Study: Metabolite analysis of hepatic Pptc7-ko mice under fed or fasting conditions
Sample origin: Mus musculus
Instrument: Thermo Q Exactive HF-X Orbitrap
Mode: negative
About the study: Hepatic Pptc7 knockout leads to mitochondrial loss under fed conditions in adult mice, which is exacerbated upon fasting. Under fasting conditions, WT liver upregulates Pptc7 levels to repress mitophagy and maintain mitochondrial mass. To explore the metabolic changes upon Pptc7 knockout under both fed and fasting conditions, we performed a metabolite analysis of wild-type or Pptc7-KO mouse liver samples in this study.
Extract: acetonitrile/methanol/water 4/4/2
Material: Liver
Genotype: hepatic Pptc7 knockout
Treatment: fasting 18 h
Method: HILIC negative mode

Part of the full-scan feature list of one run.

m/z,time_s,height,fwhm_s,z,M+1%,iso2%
208.9846,616,1.5e6,5,-,-,-
167.9310,616,8.8e5,4,-,-,-
140.9076,616,6.0e5,10,-,-,-
140.9855,616,5.8e5,16,-,-,-
116.0245,617,1.4e6,22,1,6,-
193.0349,617,3.9e6,9,1,8,-
168.9806,617,1.3e6,3,-,-,-
306.0768,617,9.5e5,6,1,10,-
223.0197,618,5.4e5,23,-,-,-
196.0539,618,3.1e6,7,1,19,-
99.0442,618,3.0e6,6,-,-,-
686.1002,618,2.1e6,4,1,23,-
265.0831,618,1.8e6,4,-,-,-
245.1142,618,1.2e6,5,1,10,-
173.0925,618,1.2e6,5,1,9,-
112.9847,618,8.2e5,7,-,-,-
287.1250,618,7.0e5,3,-,-,-
231.0872,618,5.7e5,3,-,-,-
256.9193,618,5.6e5,6,-,-,-
331.5553,619,1.6e6,5,2,28,-
71.0128,619,1.4e6,5,-,-,-
115.0028,619,1.1e6,5,-,-,-
260.9708,619,9.7e5,3,-,-,-
258.9552,619,8.0e5,3,-,-,-
115.0392,619,2.6e6,5,1,6,-
128.0344,619,2.0e6,11,-,-,-
267.0723,619,1.8e6,5,1,14,-
127.0504,619,1.1e6,4,-,-,-
417.5716,620,4.5e6,4,2,28,-
74.0237,620,4.2e6,6,-,-,-
272.8833,620,3.3e6,15,-,-,-
216.0874,620,2.0e6,3,1,10,-
292.0164,620,2.0e6,6,1,10,9
217.9797,620,1.9e6,5,-,-,-
200.0535,620,1.9e6,5,1,9,-
376.1364,620,1.9e6,5,1,16,-
195.9916,620,1.7e6,4,-,-,-
239.9616,620,1.4e6,5,-,-,-
237.9502,620,1.3e6,22,-,-,-
154.0172,620,1.0e6,5,-,-,-
152.0015,620,9.9e5,5,-,-,-
273.8832,620,7.7e5,14,-,-,-
350.8607,620,5.9e5,13,1,29,-
236.9529,621,1.8e6,21,-,-,-
130.0865,621,1.4e6,8,-,-,-
135.9702,621,1.1e6,30,-,-,-
295.9204,621,8.0e5,15,-,-,-
208.9342,622,4.4e6,21,-,-,-
232.0825,622,6.9e5,5,-,-,-
184.0278,623,8.2e5,4,-,-,-
391.9085,623,4.1e6,7,1,22,14
116.0708,623,3.3e6,15,-,-,-
314.9304,623,2.2e6,15,-,-,-
89.0428,623,1.7e6,9,-,-,-
336.8988,623,1.6e6,24,1,24,-
170.0428,623,1.6e6,4,-,-,-
286.9121,623,1.6e6,14,-,-,-
280.0286,623,1.2e6,8,1,8,-
145.0498,623,1.0e6,6,1,8,-
469.8857,623,8.8e5,6,1,25,-
351.0570,623,8.0e5,5,1,17,-
262.0057,623,7.6e5,4,-,-,-
373.8977,623,7.4e5,7,1,30,-
143.9906,623,6.6e5,22,-,-,-
167.9310,624,1.1e6,6,-,-,-
136.9903,624,1.1e6,18,-,-,-
159.0655,624,7.8e5,5,-,-,-
310.9022,625,3.5e6,8,-,-,-
292.8916,625,3.3e6,8,-,-,-
370.8688,625,2.3e6,8,1,26,-
210.9312,625,1.7e6,21,-,-,-
315.9272,625,1.5e6,15,-,-,-
430.8356,625,7.7e5,7,1,32,21
311.9018,625,7.3e5,8,-,-,-
154.8761,625,7.0e5,6,-,-,-
288.9090,625,7.0e5,14,-,-,-
293.8911,625,6.2e5,9,-,-,-
413.0807,625,6.1e5,5,-,-,-
140.9077,625,5.6e5,6,-,-,-
324.0937,626,4.7e6,5,1,11,2
157.0134,626,2.9e6,3,-,-,-
187.0607,626,2.0e6,5,1,7,-
233.9240,626,1.7e6,21,1,12,-
292.9460,626,1.6e6,21,-,-,-
404.1046,626,1.5e6,9,1,13,-
234.9213,626,1.1e6,20,-,-,-
244.0825,626,1.0e6,5,-,-,-
143.0706,626,8.1e5,6,-,-,-
410.5637,626,6.5e5,4,2,29,-
112.9847,627,8.3e5,16,-,-,-
347.1031,627,7.0e5,5,-,-,-
320.0922,627,4.8e6,4,1,10,4
270.0655,627,6.0e5,5,-,-,-
189.0763,628,9.2e5,4,1,9,-
212.0649,629,2.3e6,4,1,6,-
154.9650,629,1.9e6,3,-,-,-
304.0275,629,1.6e6,6,1,11,-
283.1136,629,1.4e6,4,1,12,-
309.0941,629,1.0e6,4,-,-,-
117.0183,629,6.9e5,2,-,-,-
112.0507,629,2.9e6,5,1,5,-
295.0970,629,9.9e5,4,1,11,-
245.1141,629,6.3e5,4,-,-,-
152.9856,630,1.9e6,4,-,-,-
91.0292,630,1.2e6,25,-,-,-
160.0608,630,7.0e5,4,-,-,-
135.8940,630,7.0e5,13,-,-,-
158.0816,630,6.2e5,5,-,-,-
346.0236,630,6.0e5,3,-,-,-
263.0708,630,5.7e5,5,-,-,-
133.0134,630,3.1e6,4,-,-,-
301.9974,630,1.5e6,4,1,13,-
228.9965,630,1.5e6,5,-,-,-
165.0187,630,1.2e6,3,-,-,-
310.9885,630,7.0e5,4,-,-,-
378.0979,631,5.7e5,6,-,-,-
188.1050,631,9.1e5,6,-,-,-
196.9026,631,7.0e5,5,-,-,-
216.9441,632,1.4e6,3,-,-,-
210.0378,632,1.1e6,4,-,-,-
439.9993,632,9.7e5,3,-,-,-
192.9109,632,7.4e5,6,-,-,-
199.0220,632,7.6e5,6,-,-,-
201.9962,632,5.6e5,6,-,-,-
133.0133,633,3.2e6,3,-,-,-
117.0992,633,2.3e6,6,-,-,-
126.0202,633,7.4e5,2,-,-,-
146.0451,633,2.8e6,4,-,-,-
100.0759,633,2.1e6,4,-,-,-
414.5469,633,1.3e6,3,2,29,-
189.0536,633,1.2e6,4,-,-,-
273.0342,633,8.2e5,4,-,-,-
126.0552,633,7.9e5,4,-,-,-
266.0337,633,6.4e5,4,-,-,-
302.0995,633,6.4e5,5,-,-,-
249.0550,634,3.3e6,5,1,9,25
382.1002,634,9.5e5,5,-,-,-
192.0508,634,8.1e5,7,-,-,-
171.0769,634,6.3e5,5,-,-,-
432.5763,634,5.5e5,2,2,36,-
457.1700,635,1.3e6,4,1,23,-
518.1000,635,1.2e6,3,-,-,-
808.1193,635,8.4e5,3,1,30,-
433.5388,635,6.0e5,6,2,41,-
143.0341,635,2.1e6,5,-,-,-
150.0335,635,2.1e6,4,-,-,-
110.0073,635,1.9e6,2,-,-,-
231.0984,635,1.8e6,5,1,17,-
291.0769,635,1.5e6,4,-,-,-
260.9708,635,1.2e6,5,-,-,-
265.0193,635,1.2e6,4,-,-,-
224.0409,635,7.6e5,3,-,-,-
215.0324,635,7.0e5,5,-,-,-
331.0844,635,6.7e5,3,-,-,-
221.0120,635,5.8e5,5,-,-,-
168.9805,636,1.6e6,6,-,-,-
115.0391,636,1.4e6,8,-,-,-
130.0502,636,1.4e6,5,-,-,-
242.0516,636,1.3e6,4,-,-,-
169.0071,636,1.2e6,5,-,-,-
517.2088,636,7.9e5,4,-,-,-
346.1078,636,7.8e5,5,-,-,-
114.0552,636,1.9e6,7,-,-,-
87.0078,636,1.5e6,6,-,-,-
337.1010,636,9.4e5,4,-,-,-
119.9752,636,9.0e5,5,-,-,-
190.0149,637,1.2e6,5,-,-,-
113.0235,637,1.1e6,8,-,-,-
310.1021,638,3.2e6,5,1,12,-
270.1096,638,2.7e6,4,1,15,-
281.9777,638,2.7e6,5,-,-,-
358.0969,638,1.3e6,3,-,-,-
348.0871,638,9.5e5,5,-,-,-
244.1303,638,8.7e5,3,-,-,-
115.0028,638,8.5e5,6,-,-,-
207.9373,638,8.1e5,4,-,-,-
577.2478,638,7.9e5,3,-,-,-
226.1194,638,7.8e5,4,-,-,-
203.9999,638,6.6e5,5,-,-,-
88.9870,638,6.3e5,6,-,-,-
288.4321,638,5.7e5,5,-,-,-
84.9502,638,4.7e6,13,-,-,-
388.0456,638,3.3e6,3,1,23,-
481.0503,638,2.9e6,3,1,16,-
153.9808,638,2.8e6,4,-,-,-
75.0077,638,2.4e6,4,-,-,-
392.5657,638,2.4e6,2,-,-,-
195.9053,638,2.3e6,3,-,-,-
580.0469,638,1.8e6,3,1,14,-
191.0192,638,1.4e6,7,-,-,-
246.9550,638,1.2e6,3,-,-,-
287.8039,638,1.1e6,5,-,-,-
232.0825,638,1.1e6,4,-,-,-
321.0493,638,1.1e6,3,-,-,-
272.8832,638,1.0e6,4,-,-,-
91.0292,638,9.6e5,9,-,-,-
305.0449,638,9.3e5,6,-,-,-
636.0426,638,8.6e5,3,-,-,-
399.0266,638,7.8e5,3,-,-,-
196.9026,638,7.0e5,4,-,-,-
213.0071,638,6.5e5,5,-,-,-
422.9186,638,6.2e5,3,-,-,-
251.0036,639,4.6e6,4,-,-,-
116.0344,639,4.5e6,2,-,-,-
85.0285,639,4.3e6,4,1,6,-
328.9811,639,1.4e6,4,-,-,-
163.0241,639,1.3e6,8,-,-,-
250.0073,639,1.2e6,3,-,-,-
127.0503,639,1.0e6,2,-,-,-
310.9020,639,9.7e5,4,-,-,-
111.0078,639,9.6e5,4,-,-,-
192.9110,639,7.5e5,4,-,-,-
165.0398,639,7.0e5,6,-,-,-
605.1100,639,6.9e5,3,-,-,-
425.5691,639,6.9e5,4,-,-,-
175.0605,639,6.0e5,6,-,-,-
310.9886,639,5.8e5,3,-,-,-
152.0015,639,5.8e5,4,-,-,-
137.9858,639,5.6e5,5,-,-,-
273.0382,639,5.0e6,4,1,8,-
628.0570,639,4.8e6,3,1,22,-
684.0522,639,4.6e6,3,1,26,8
389.5166,639,3.0e6,3,2,30,-
202.9778,639,1.7e6,3,-,-,-
111.0190,639,7.2e5,4,-,-,-
292.8914,639,7.2e5,4,-,-,-
125.0001,639,7.0e5,3,-,-,-
494.0473,639,6.1e5,3,-,-,-
563.0689,639,5.8e5,3,-,-,-
762.0298,639,5.4e5,2,-,-,-
406.0018,640,3.8e6,3,1,18,-
177.0398,640,2.6e6,4,-,-,-
233.9241,640,1.2e6,5,-,-,-
350.5280,640,1.2e6,3,2,33,-
166.0173,640,1.1e6,8,-,-,-
245.0777,640,8.5e5,4,-,-,-
378.0867,640,8.4e5,3,-,-,-
154.0139,640,7.2e5,5,-,-,-
101.0599,640,7.1e5,5,-,-,-
443.1264,640,6.5e5,3,-,-,-
448.1133,640,6.3e5,4,-,-,-
136.9904,640,3.1e6,6,-,-,-
190.0352,640,1.7e6,5,-,-,-
172.0245,640,1.2e6,4,-,-,-
289.1051,640,9.9e5,4,-,-,-
420.5498,640,6.3e5,3,-,-,-
306.4304,641,1.7e6,5,-,-,-
366.0434,641,2.1e6,5,1,13,-
307.3973,641,8.8e5,5,-,-,-
273.9659,641,6.8e5,4,-,-,-
197.0562,641,6.6e5,4,-,-,-
254.0781,642,3.4e6,5,1,10,-
262.0935,642,2.8e6,4,1,11,-
210.0880,642,1.9e6,5,-,-,-
237.0362,642,1.7e6,4,-,-,-
357.1040,642,1.6e6,7,-,-,-
177.0332,642,1.2e6,5,-,-,-
468.1292,642,1.1e6,5,-,-,-
344.0322,642,1.0e6,5,-,-,-
286.0937,642,9.4e5,4,-,-,-
307.6732,642,6.7e5,5,-,-,-
98.0238,642,5.5e5,5,-,-,-
305.7296,642,4.4e6,4,1,10,-
306.4190,642,3.1e6,3,-,-,-
228.0988,642,2.1e6,5,-,-,-
160.0067,642,1.9e6,4,-,-,-
143.0454,642,1.6e6,5,-,-,-
200.0560,642,1.1e6,4,-,-,-
260.0883,642,8.4e5,5,-,-,-
125.0347,642,7.6e5,4,-,-,-
179.0455,642,5.9e5,4,-,-,-
146.0582,643,4.5e6,4,-,-,-
412.5338,643,3.2e6,4,2,29,-
101.0711,643,3.0e6,4,-,-,-
635.1428,643,2.9e6,4,1,35,9
313.1130,643,1.7e6,4,-,-,-
291.1317,643,1.7e6,3,-,-,-
241.0494,643,9.1e5,4,-,-,-
410.0506,643,8.6e5,5,-,-,-
84.0445,643,8.0e5,5,-,-,-
788.0905,643,7.7e5,4,-,-,-
808.0647,643,7.2e5,4,-,-,-
651.1106,643,7.0e5,3,-,-,-
82.0288,643,6.3e5,6,-,-,-
242.0779,643,6.1e5,5,-,-,-
87.0442,644,3.8e6,4,-,-,-
281.0630,644,1.1e6,4,-,-,-
393.5413,644,1.0e6,5,-,-,-
109.0398,644,8.3e5,5,-,-,-
227.0646,644,3.4e6,6,1,8,-
156.0659,644,8.7e5,4,-,-,-
143.0341,645,2.4e6,4,-,-,-
319.0268,645,2.2e6,6,1,11,-
216.0509,645,8.6e5,4,-,-,-
133.1113,645,4.1e6,2,-,-,-
99.0442,645,2.4e6,4,-,-,-
260.9708,645,2.2e6,3,-,-,-
253.0498,645,2.0e6,4,-,-,-
224.0409,645,1.3e6,4,-,-,-
303.0521,645,7.2e5,3,-,-,-
134.8936,646,3.0e6,4,-,-,-
72.9921,646,2.8e6,2,-,-,-
136.8906,646,9.5e5,5,-,-,-
211.0373,646,1.2e6,4,-,-,-
239.0341,646,1.0e6,4,-,-,-
275.0216,646,8.9e5,4,-,-,-
90.0268,646,6.1e5,11,-,-,-
71.0128,647,5.2e6,5,1,4,-
535.0375,647,3.7e6,4,1,16,-
232.9390,647,1.8e6,5,-,-,-
331.9477,647,6.9e5,4,-,-,-
130.0616,647,6.2e5,3,-,-,-
146.9651,647,3.5e6,4,-,-,-
292.9460,647,1.7e6,5,-,-,-
217.9914,647,1.2e6,3,-,-,-
234.9212,647,1.0e6,6,-,-,-
384.9572,647,5.7e5,3,-,-,-
235.9534,648,4.6e6,4,-,-,-
208.9341,648,2.6e6,4,-,-,-
72.9921,648,2.6e6,2,-,-,-
310.9022,648,2.5e6,5,-,-,-
292.8916,648,2.0e6,5,-,-,-
313.9310,648,1.7e6,3,-,-,-
336.8985,648,1.3e6,7,1,20,-
233.9240,648,1.3e6,5,-,-,-
370.8690,648,1.2e6,4,1,20,-
210.9312,648,9.8e5,4,-,-,-
132.6375,648,7.5e5,7,-,-,-
236.9530,648,5.5e5,4,-,-,-
133.0411,648,3.7e6,8,-,-,-
308.9920,648,1.9e6,5,-,-,-
116.0061,648,1.6e6,3,-,-,-
231.0984,648,1.6e6,7,-,-,-
91.0292,648,1.2e6,8,-,-,-
154.8760,649,8.2e5,8,-,-,-
236.9877,649,4.4e6,8,-,-,-
146.1576,649,2.1e6,6,-,-,-
314.9653,649,1.9e6,4,1,9,-
317.1355,649,1.6e6,3,-,-,-
180.9901,649,1.5e6,3,-,-,-
235.9914,649,1.3e6,8,-,-,-
173.0812,649,9.7e5,6,-,-,-
316.1766,649,8.6e5,6,-,-,-
348.9357,649,6.6e5,4,-,-,-
300.1091,649,6.5e5,4,-,-,-
258.9681,649,5.7e5,3,-,-,-
336.9455,649,5.7e5,2,-,-,-
207.9553,650,2.7e6,3,-,-,-
272.8833,650,2.0e6,7,-,-,-
397.9885,650,9.9e5,6,-,-,-
204.9984,650,7.0e5,4,-,-,-
337.0630,650,5.6e5,4,-,-,-
195.9053,651,1.4e6,9,-,-,-
113.0347,651,9.3e5,4,-,-,-
170.0119,651,2.9e6,4,-,-,-
156.0267,651,2.0e6,4,-,-,-
643.0255,651,1.3e6,4,1,33,-
183.9701,651,1.0e6,6,-,-,-
247.9898,651,9.6e5,4,-,-,-
278.0881,651,9.1e5,4,-,-,-
306.1196,651,8.6e5,4,-,-,-
574.0594,651,7.9e5,6,-,-,-
564.1801,651,6.5e5,3,-,-,-
323.0286,651,6.2e5,8,-,-,-
721.0022,651,5.9e5,4,-,-,-
603.0043,651,5.9e5,4,-,-,-
172.0608,651,5.6e5,4,-,-,-
221.0664,652,1.3e6,5,-,-,-
136.9638,652,1.2e6,4,-,-,-
216.0510,652,1.1e6,4,-,-,-
309.0831,652,9.8e5,4,-,-,-
422.0878,652,9.3e5,4,-,-,-
593.0436,652,6.4e5,3,-,-,-
174.0401,652,5.5e5,5,-,-,-
315.0811,652,2.9e6,5,1,14,-
279.0722,652,2.2e6,4,-,-,-
147.0421,652,2.2e6,5,-,-,-
228.0487,652,1.7e6,5,1,10,-
320.0112,652,1.4e6,6,-,-,-
146.4794,652,8.0e5,3,-,-,-
145.6126,652,7.5e5,3,-,-,-
168.0271,653,4.1e6,6,-,-,-
115.0391,653,3.3e6,5,1,6,-
485.1021,653,2.8e6,4,1,17,12
242.0472,653,1.8e6,3,2,19,-
247.0934,653,1.7e6,5,-,-,-
613.1403,653,1.6e6,4,1,25,-
245.9710,653,1.4e6,6,1,12,-
335.0651,653,1.2e6,4,-,-,-
159.0289,653,1.1e6,5,-,-,-
133.0426,653,8.8e5,13,-,-,-
85.0285,653,6.6e5,7,-,-,-
273.0706,653,5.5e5,3,-,-,-
254.9911,653,2.8e6,3,-,-,-
809.1564,653,8.8e5,3,-,-,-
91.0291,653,7.6e5,2,-,-,-
186.0377,653,5.8e5,5,-,-,-
394.1261,654,1.7e6,4,-,-,-
265.0566,654,1.1e6,4,-,-,-
114.0188,654,1.0e6,6,-,-,-
